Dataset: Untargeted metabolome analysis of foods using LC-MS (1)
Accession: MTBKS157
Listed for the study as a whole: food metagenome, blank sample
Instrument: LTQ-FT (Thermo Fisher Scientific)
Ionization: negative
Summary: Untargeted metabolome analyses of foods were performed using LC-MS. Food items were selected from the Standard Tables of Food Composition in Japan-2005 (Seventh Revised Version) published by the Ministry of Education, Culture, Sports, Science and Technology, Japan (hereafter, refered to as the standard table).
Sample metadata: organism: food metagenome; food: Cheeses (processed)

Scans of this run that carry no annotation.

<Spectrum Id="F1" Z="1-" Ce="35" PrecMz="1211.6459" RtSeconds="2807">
<MZ>477.4294 607.4513 721.5153 836.5022 869.5165 982.5848 990.5233 1078.6566 1096.5288 1193.5447</MZ>
<int>47 57 250 110 43 98 185 95 1000 488</int>
</Spectrum>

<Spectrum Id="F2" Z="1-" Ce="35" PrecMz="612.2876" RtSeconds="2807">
<MZ>239.1404 241.0652 242.1196 308.2216 352.2067 353.1952 370.1974 371.2119 465.3436 483.3799 576.2462 594.3168 595.3532</MZ>
<int>158 341 45 46 679 91 1000 124 55 45 53 666 176</int>
</Spectrum>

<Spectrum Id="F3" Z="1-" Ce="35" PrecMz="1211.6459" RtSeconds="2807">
<MZ>477.4534 607.4233 721.4341 722.4208 836.5836 869.5099 982.5029 983.5642 990.5743 991.5721 1078.5558 1079.6229 1096.0222 1096.6265 1097.6852 1193.5615 1194.5332</MZ>
<int>71 85 277 86 112 45 125 59 175 103 109 80 84 1000 549 545 271</int>
</Spectrum>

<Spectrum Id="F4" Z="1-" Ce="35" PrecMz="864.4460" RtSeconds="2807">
<MZ>340.3229 358.2843 394.2328 461.3688 462.2988 469.2485 477.4115 504.5046 505.2979 522.3464 523.4243 565.4802 583.4260 622.4102 689.4089 696.5661 733.4212 802.4355 829.4108 846.4411 847.5663</MZ>
<int>755 75 40 41 61 58 50 45 378 378 83 59 1000 40 280 88 432 76 52 351 153</int>
</Spectrum>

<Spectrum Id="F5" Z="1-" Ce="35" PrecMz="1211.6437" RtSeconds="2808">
<MZ>477.3457 607.4673 721.4789 836.6167 982.5106 990.5203 1078.5822 1096.5693 1193.5126</MZ>
<int>46 72 248 92 120 196 86 1000 436</int>
</Spectrum>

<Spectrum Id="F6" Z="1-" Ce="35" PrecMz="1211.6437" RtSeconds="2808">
<MZ>477.4543 592.4600 607.3662 721.4174 722.4794 836.4827 982.5939 983.5092 990.5753 991.6628 1078.5295 1079.7272 1096.5713 1097.5820 1193.5260 1194.6332</MZ>
<int>62 42 78 265 74 123 111 65 171 86 100 56 1000 542 521 291</int>
</Spectrum>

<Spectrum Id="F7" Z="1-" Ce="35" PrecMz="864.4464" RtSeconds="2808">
<MZ>340.2444 358.2521 378.4057 461.2807 462.2711 477.3427 504.3616 505.4066 522.2634 523.3173 583.3635 689.4437 696.4670 733.2850 802.6000 846.4183 847.4458</MZ>
<int>641 52 40 65 56 53 44 383 423 70 1000 252 130 463 93 375 201</int>
</Spectrum>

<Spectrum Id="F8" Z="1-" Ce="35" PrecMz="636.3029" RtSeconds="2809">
<MZ>227.1404 330.2539 374.2371 375.2200 392.2263 393.3245 618.3154</MZ>
<int>49 49 1000 324 792 202 65</int>
</Spectrum>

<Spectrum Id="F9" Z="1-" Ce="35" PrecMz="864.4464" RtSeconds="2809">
<MZ>340.2626 341.2766 358.3347 462.3254 469.3298 504.7513 505.3618 506.3530 522.3110 523.2879 583.3712 584.3804 651.3106 689.3908 690.4736 696.5446 733.3801 734.3657 802.5635 846.4394 847.4659 848.3129</MZ>
<int>890 157 89 81 56 187 411 72 374 180 1000 289 50 248 110 83 572 149 78 405 324 73</int>
</Spectrum>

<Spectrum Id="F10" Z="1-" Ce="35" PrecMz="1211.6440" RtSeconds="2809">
<MZ>477.4771 607.4221 721.4367 722.5368 772.4388 836.4856 837.4862 982.4795 983.6046 990.6223 991.5304 1078.5527 1079.5286 1096.5867 1097.5541 1193.5325 1194.6327</MZ>
<int>63 86 264 102 44 123 42 132 83 213 86 104 72 1000 611 575 307</int>
</Spectrum>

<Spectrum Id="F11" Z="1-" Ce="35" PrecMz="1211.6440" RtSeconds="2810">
<MZ>721.4603 722.4950 837.4701 983.5359 990.5333 991.6118 1079.4468 1096.7876 1097.5989 1098.6093 1194.5752 1195.6658</MZ>
<int>106 162 81 104 40 130 111 140 1000 291 554 146</int>
</Spectrum>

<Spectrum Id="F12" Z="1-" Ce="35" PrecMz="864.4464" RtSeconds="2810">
<MZ>340.2195 341.2908 358.2954 461.5156 462.4107 477.3704 504.6122 505.3295 506.4175 522.3548 523.3325 583.3808 584.4420 689.4301 690.2234 696.5174 733.3536 734.4009 802.5545 846.4569 847.5063 848.5477</MZ>
<int>901 128 83 67 83 64 124 452 107 398 212 1000 247 269 86 89 502 196 109 306 351 62</int>
</Spectrum>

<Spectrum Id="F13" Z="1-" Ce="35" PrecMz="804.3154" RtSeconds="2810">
<MZ>724.3542 786.3183</MZ>
<int>110 1000</int>
</Spectrum>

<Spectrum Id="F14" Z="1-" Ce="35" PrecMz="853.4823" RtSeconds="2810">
<MZ>809.5056</MZ>
<int>1000</int>
</Spectrum>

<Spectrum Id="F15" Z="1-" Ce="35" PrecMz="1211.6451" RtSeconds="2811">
<MZ>607.4219 721.5969 722.5941 837.5167 983.5399 990.8701 991.6193 992.5529 1079.4812 1096.8302 1097.6055 1098.5861 1194.5532 1195.5446</MZ>
<int>41 121 134 86 104 46 123 41 94 140 1000 276 482 148</int>
</Spectrum>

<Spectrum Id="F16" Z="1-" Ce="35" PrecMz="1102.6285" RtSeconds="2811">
<MZ>578.4644 623.4301 734.4318 751.5115 929.5947 971.4723 1060.7333 1084.5658 1085.6436</MZ>
<int>133 48 51 1000 128 103 105 234 66</int>
</Spectrum>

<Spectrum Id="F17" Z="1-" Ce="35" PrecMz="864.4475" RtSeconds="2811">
<MZ>340.2269 341.3889 358.2895 378.3257 461.3224 462.3234 469.1152 505.2145 506.3582 522.3879 523.3242 583.3922 584.4955 689.3514 690.4191 696.4533 733.3567 734.4536 802.4883 846.4135 847.4563 848.3887</MZ>
<int>889 147 130 68 51 99 69 559 129 405 209 1000 266 211 103 97 526 199 88 337 319 52</int>
</Spectrum>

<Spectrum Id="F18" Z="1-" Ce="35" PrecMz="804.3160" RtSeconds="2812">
<MZ>724.4393 786.2996</MZ>
<int>114 1000</int>
</Spectrum>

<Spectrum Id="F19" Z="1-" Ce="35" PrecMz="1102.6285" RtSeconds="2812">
<MZ>578.4740 579.5348 623.5138 734.5587 751.5345 752.5182 929.5632 930.5007 971.6010 1060.6102 1061.7181 1084.5398 1085.5925</MZ>
<int>125 45 55 52 1000 386 112 65 119 81 73 233 195</int>
</Spectrum>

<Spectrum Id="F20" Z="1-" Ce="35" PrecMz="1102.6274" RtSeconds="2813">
<MZ>578.5330 734.6460 751.5162 929.5111 971.5284 1060.6716 1084.5623 1085.6580</MZ>
<int>135 46 1000 146 91 104 243 61</int>
</Spectrum>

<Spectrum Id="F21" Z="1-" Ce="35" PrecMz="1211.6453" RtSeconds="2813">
<MZ>477.3718 607.3508 608.5065 721.4354 722.4524 836.5814 837.5983 982.7084 983.5977 990.5065 991.5996 992.6929 1079.5361 1080.5020 1097.0413 1097.6438 1098.5863 1194.5098 1195.6312</MZ>
<int>60 54 48 119 266 49 100 42 120 46 224 43 124 44 401 1000 408 705 175</int>
</Spectrum>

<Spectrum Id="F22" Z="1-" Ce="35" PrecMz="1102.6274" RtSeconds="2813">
<MZ>578.4094 623.4689 734.4700 751.5499 752.5688 929.5276 930.5281 971.5234 972.5115 1060.6204 1061.6547 1084.6104 1085.5936</MZ>
<int>116 51 59 1000 383 142 63 86 49 101 55 210 171</int>
</Spectrum>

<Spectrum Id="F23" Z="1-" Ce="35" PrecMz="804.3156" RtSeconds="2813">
<MZ>724.3876 786.2935</MZ>
<int>112 1000</int>
</Spectrum>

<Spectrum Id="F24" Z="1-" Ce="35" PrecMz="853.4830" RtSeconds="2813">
<MZ>809.4990</MZ>
<int>1000</int>
</Spectrum>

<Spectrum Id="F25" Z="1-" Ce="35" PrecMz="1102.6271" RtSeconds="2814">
<MZ>578.4459 623.5221 751.5562 929.5178 971.4987 1060.7227 1084.5762 1085.6857</MZ>
<int>137 48 1000 120 87 127 219 53</int>
</Spectrum>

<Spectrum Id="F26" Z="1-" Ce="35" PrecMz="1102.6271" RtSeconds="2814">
<MZ>578.4399 579.4701 623.4932 734.5919 751.5261 752.6097 929.5640 930.4673 971.5194 972.7009 1060.6079 1061.6495 1084.5366 1085.6147</MZ>
<int>119 41 49 44 1000 412 116 63 106 46 94 57 203 207</int>
</Spectrum>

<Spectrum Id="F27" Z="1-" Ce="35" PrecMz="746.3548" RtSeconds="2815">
<MZ>702.4015</MZ>
<int>1000</int>
</Spectrum>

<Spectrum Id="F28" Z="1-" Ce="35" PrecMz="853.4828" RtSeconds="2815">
<MZ>809.5316</MZ>
<int>1000</int>
</Spectrum>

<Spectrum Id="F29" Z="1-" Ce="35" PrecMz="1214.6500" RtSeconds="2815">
<MZ>721.4108 722.4435 723.5197 837.5120 838.5354 984.5137 991.5824 992.5768 1080.5627 1096.5527 1097.7223 1098.5720 1099.6162 1195.5494 1196.5603</MZ>
<int>46 133 103 59 67 88 46 132 99 42 197 1000 208 599 112</int>
</Spectrum>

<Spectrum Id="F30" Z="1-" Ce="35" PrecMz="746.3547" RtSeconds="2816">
<MZ>702.3977</MZ>
<int>1000</int>
</Spectrum>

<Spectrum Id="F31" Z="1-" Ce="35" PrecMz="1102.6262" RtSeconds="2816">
<MZ>578.4498 579.4360 624.5228 751.5521 752.5212 753.5167 865.5807 930.6082 931.5458 972.5935 973.5055 1061.6545 1062.7217 1085.5454 1086.6077</MZ>
<int>89 97 45 477 1000 266 43 130 57 114 48 141 48 330 210</int>
</Spectrum>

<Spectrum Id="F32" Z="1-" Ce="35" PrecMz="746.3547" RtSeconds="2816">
<MZ>702.4164 703.4026</MZ>
<int>546 1000</int>
</Spectrum>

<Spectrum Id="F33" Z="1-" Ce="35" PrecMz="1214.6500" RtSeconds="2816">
<MZ>721.3631 722.4637 723.4905 837.5421 838.5973 983.5797 984.4944 991.7709 992.6271 1080.4536 1097.7480 1098.5800 1099.5820 1195.5270 1196.6355</MZ>
<int>52 112 127 59 85 43 81 68 156 106 215 1000 238 659 98</int>
</Spectrum>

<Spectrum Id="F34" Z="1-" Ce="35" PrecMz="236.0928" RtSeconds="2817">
<MZ>87.8811 103.0063 146.9513 164.0593 192.1568 218.0920</MZ>
<int>1000 42 786 377 223 45</int>
</Spectrum>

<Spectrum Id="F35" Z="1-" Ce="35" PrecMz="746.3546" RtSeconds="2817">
<MZ>702.3737</MZ>
<int>1000</int>
</Spectrum>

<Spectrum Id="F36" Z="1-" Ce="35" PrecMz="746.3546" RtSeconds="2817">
<MZ>702.4162 703.4045</MZ>
<int>1000 695</int>
</Spectrum>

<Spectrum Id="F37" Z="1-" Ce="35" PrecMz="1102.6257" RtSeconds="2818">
<MZ>578.4199 579.4119 624.5374 751.5513 752.5455 753.5140 929.9069 930.6398 931.6520 972.5359 1061.6436 1062.6421 1085.5728 1086.5793 1087.6113</MZ>
<int>88 91 49 476 1000 282 44 129 46 121 122 50 336 215 40</int>
</Spectrum>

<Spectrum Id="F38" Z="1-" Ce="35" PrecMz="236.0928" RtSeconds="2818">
<MZ>87.8809 147.0265 163.9986 192.1364 218.1341</MZ>
<int>1000 636 309 205 42</int>
</Spectrum>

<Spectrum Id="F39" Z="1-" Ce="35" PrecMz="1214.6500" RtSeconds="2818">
<MZ>608.4339 721.7106 722.4847 723.4860 837.5610 838.5374 983.5631 984.5862 991.5836 992.6089 1080.6115 1097.7539 1098.5889 1099.5981 1195.5569 1196.6287</MZ>
<int>45 64 130 141 40 71 56 118 61 125 67 210 1000 247 586 117</int>
</Spectrum>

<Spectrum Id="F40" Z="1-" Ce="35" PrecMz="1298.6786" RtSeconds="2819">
<MZ>592.3312 721.4554 836.5756 1039.4430 1047.6514 1059.5851 1069.7184 1077.5338 1135.5688 1153.5952 1165.5829 1183.6013 1268.5974 1280.5248</MZ>
<int>47 123 99 60 142 61 61 43 80 909 623 650 130 1000</int>
</Spectrum>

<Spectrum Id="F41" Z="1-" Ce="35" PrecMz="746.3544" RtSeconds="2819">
<MZ>702.4443 703.3984</MZ>
<int>1000 596</int>
</Spectrum>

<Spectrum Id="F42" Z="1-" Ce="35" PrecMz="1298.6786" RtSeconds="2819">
<MZ>721.4788 722.5236 836.5597 1039.5146 1047.5518 1048.6007 1059.4790 1069.5193 1077.5293 1135.5684 1136.7029 1153.5994 1154.7075 1165.5847 1166.5770 1183.6066 1184.6147 1250.5354 1268.6766 1269.6271 1280.5691 1281.5940</MZ>
<int>133 50 128 66 127 77 44 80 56 74 61 1000 583 593 440 634 346 64 83 68 980 623</int>
</Spectrum>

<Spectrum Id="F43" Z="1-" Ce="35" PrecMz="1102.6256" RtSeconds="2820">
<MZ>578.4576 579.4377 624.4772 735.5717 751.5979 752.5621 753.5023 930.5671 931.5924 972.5858 973.5861 1061.6302 1062.6543 1085.5781 1086.6029</MZ>
<int>90 115 41 54 516 1000 225 135 41 153 41 123 46 364 158</int>
</Spectrum>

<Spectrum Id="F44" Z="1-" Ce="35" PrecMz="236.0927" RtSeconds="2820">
<MZ>87.9184 147.0506 164.0566 192.1018 218.1419</MZ>
<int>1000 826 401 234 62</int>
</Spectrum>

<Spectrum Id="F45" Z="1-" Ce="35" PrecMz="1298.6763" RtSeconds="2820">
<MZ>721.5168 836.5210 1039.4974 1047.5682 1059.5369 1069.7352 1135.6586 1153.5496 1165.5975 1183.7047 1250.5762 1268.7153 1280.5469</MZ>
<int>146 101 89 134 47 54 81 963 616 607 44 132 1000</int>
</Spectrum>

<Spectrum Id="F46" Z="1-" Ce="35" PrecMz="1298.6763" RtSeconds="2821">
<MZ>721.4852 722.5176 836.5005 837.5347 1039.4735 1047.5992 1048.5585 1059.5947 1069.6483 1135.6443 1153.5747 1154.5826 1165.5994 1166.6140 1183.5792 1184.5988 1250.5984 1268.6292 1269.7219 1280.5516 1281.6168</MZ>
<int>135 43 124 49 60 109 68 63 61 63 833 500 534 295 593 331 46 82 64 1000 514</int>
</Spectrum>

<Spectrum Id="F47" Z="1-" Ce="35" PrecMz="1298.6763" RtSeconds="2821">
<MZ>721.4800 722.5557 836.5341 837.5723 1040.5615 1048.6561 1070.6392 1136.6421 1153.8586 1154.6531 1155.7015 1165.9802 1166.6415 1167.6643 1183.7520 1184.6306 1185.6890 1251.6775 1269.6381 1270.5682 1281.5526 1282.5635</MZ>
<int>62 70 53 92 73 88 77 63 192 716 332 98 423 179 77 633 232 55 122 60 1000 355</int>
</Spectrum>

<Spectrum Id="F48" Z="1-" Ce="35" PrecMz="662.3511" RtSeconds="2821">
<MZ>324.2805 437.3765 517.3898 534.4290 644.4647 645.3624</MZ>
<int>115 112 404 1000 72 62</int>
</Spectrum>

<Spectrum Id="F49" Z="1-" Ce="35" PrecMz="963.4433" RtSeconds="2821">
<MZ>780.4205 865.4478 883.5836 927.4526 945.4030</MZ>
<int>45 58 401 41 1000</int>
</Spectrum>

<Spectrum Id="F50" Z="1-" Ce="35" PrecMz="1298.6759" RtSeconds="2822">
<MZ>721.5050 836.5186 1039.6058 1047.5558 1059.5264 1069.4579 1135.5322 1153.5768 1165.5972 1183.5942 1250.6187 1268.6514 1280.5393</MZ>
<int>148 104 92 137 62 87 83 1000 631 619 61 116 960</int>
</Spectrum>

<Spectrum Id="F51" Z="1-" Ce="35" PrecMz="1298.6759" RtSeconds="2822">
<MZ>721.3927 836.4727 1039.5168 1047.6060 1048.6445 1059.6085 1069.5481 1070.5625 1135.6238 1153.5811 1154.6226 1165.5474 1166.6086 1183.5991 1184.6262 1250.5059 1268.6163 1269.7432 1280.5433 1281.5662</MZ>
<int>137 106 65 114 69 52 80 46 56 978 484 487 307 651 341 54 78 53 1000 568</int>
</Spectrum>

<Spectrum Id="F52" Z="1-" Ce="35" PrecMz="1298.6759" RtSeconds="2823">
<MZ>721.4504 722.4842 836.5549 837.4722 1040.5386 1048.6418 1070.5908 1136.7391 1153.8008 1154.6157 1155.6367 1165.5867 1166.6699 1167.6317 1184.0596 1184.6604 1185.6444 1251.5378 1269.5935 1281.5707 1282.6855</MZ>
<int>65 80 51 79 52 97 47 55 135 782 269 46 531 172 170 516 201 46 97 1000 302</int>
</Spectrum>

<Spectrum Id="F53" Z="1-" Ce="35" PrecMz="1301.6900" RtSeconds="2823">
<MZ>722.4185 723.4946 837.5142 838.5160 1041.5803 1049.6300 1137.5515 1154.0255 1154.7605 1155.6154 1156.6670 1166.5864 1167.6034 1168.6177 1184.7158 1185.6121 1186.5878 1252.5526 1270.6813 1271.6764 1282.5829 1283.5820</MZ>
<int>64 53 52 51 47 89 47 83 125 682 212 72 487 138 98 594 160 41 81 41 1000 291</int>
</Spectrum>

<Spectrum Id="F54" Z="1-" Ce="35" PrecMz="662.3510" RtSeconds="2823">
<MZ>227.1813 324.3279 437.3605 517.3167 534.4039 644.4569 645.4401</MZ>
<int>41 140 126 429 1000 62 45</int>
</Spectrum>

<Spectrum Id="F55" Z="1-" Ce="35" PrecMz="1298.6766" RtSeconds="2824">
<MZ>721.4174 722.4874 836.7122 837.5696 1040.5476 1048.6058 1060.6906 1070.5432 1136.6643 1153.6407 1154.6292 1155.7048 1166.5408 1167.7031 1183.7197 1184.6438 1185.7072 1251.7837 1269.6282 1270.7747 1281.5471 1282.6904</MZ>
<int>57 74 46 68 57 103 40 51 44 92 779 232 537 134 74 557 146 66 110 44 1000 266</int>
</Spectrum>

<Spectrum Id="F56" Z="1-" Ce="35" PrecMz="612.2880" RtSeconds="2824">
<MZ>239.1056 241.2115 308.1712 352.2615 370.2137 465.2768 550.4310 576.3392 594.3976</MZ>
<int>100 360 63 661 1000 65 49 59 811</int>
</Spectrum>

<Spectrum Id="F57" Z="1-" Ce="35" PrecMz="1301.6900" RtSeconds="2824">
<MZ>722.5068 723.5414 837.5409 838.5282 1041.5115 1049.6328 1071.5903 1137.5859 1153.9866 1154.7456 1155.6294 1156.5995 1166.5546 1167.6158 1168.6361 1184.7750 1185.6599 1186.6654 1270.5852 1271.6543 1282.5962 1283.6458</MZ>
<int>81 60 64 63 48 117 74 47 61 173 862 314 99 585 217 153 570 247 126 47 1000 491</int>
</Spectrum>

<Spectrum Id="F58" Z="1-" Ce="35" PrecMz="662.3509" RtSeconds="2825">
<MZ>324.2416 437.5168 517.2886 534.3840 644.5067 645.5181</MZ>
<int>116 120 491 1000 72 64</int>
</Spectrum>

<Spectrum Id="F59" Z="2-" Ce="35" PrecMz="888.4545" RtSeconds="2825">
<MZ>354.3836 451.3724 469.3131 514.4255 694.2381 717.6413 772.4680 822.2413 831.2422 857.7250 870.6378 871.5063 879.7052 914.6196 1011.5410 1029.6350 1289.6796 1290.7386</MZ>
<int>118 46 59 58 62 99 68 44 1000 43 191 54 259 67 100 105 441 130</int>
</Spectrum>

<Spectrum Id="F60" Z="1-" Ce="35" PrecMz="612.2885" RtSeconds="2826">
<MZ>239.1518 241.2597 259.1605 308.2869 352.2659 370.2596 465.1736 576.2963 594.4189</MZ>
<int>129 331 50 60 667 1000 71 91 800</int>
</Spectrum>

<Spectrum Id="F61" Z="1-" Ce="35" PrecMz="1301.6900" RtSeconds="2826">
<MZ>722.4479 723.4265 837.5076 838.5461 1049.6417 1061.6329 1071.6382 1137.5376 1153.7908 1154.8276 1155.6445 1156.7124 1166.6949 1167.6532 1168.6340 1184.7782 1185.6057 1186.5599 1252.6753 1270.6096 1282.5819 1283.6079</MZ>
<int>60 61 43 69 67 43 55 61 51 176 682 234 76 464 144 125 551 167 59 96 1000 294</int>
</Spectrum>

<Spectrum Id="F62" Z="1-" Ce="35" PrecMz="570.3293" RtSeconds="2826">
<MZ>212.1600 216.1533 226.1281 243.2149 374.3324 395.2997 439.3036 552.3738</MZ>
<int>71 47 68 50 703 54 1000 101</int>
</Spectrum>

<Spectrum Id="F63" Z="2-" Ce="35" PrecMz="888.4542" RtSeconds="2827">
<MZ>336.3358 354.2575 451.2764 469.2311 514.6631 685.5161 694.2122 717.6740 800.6393 822.2612 831.3187 832.1143 857.8378 870.7582 871.5807 879.7308 1011.5756 1029.5190 1289.6703 1290.7336 1291.6116</MZ>
<int>46 131 52 59 127 46 68 96 57 51 1000 132 41 255 58 636 68 64 333 188 59</int>
</Spectrum>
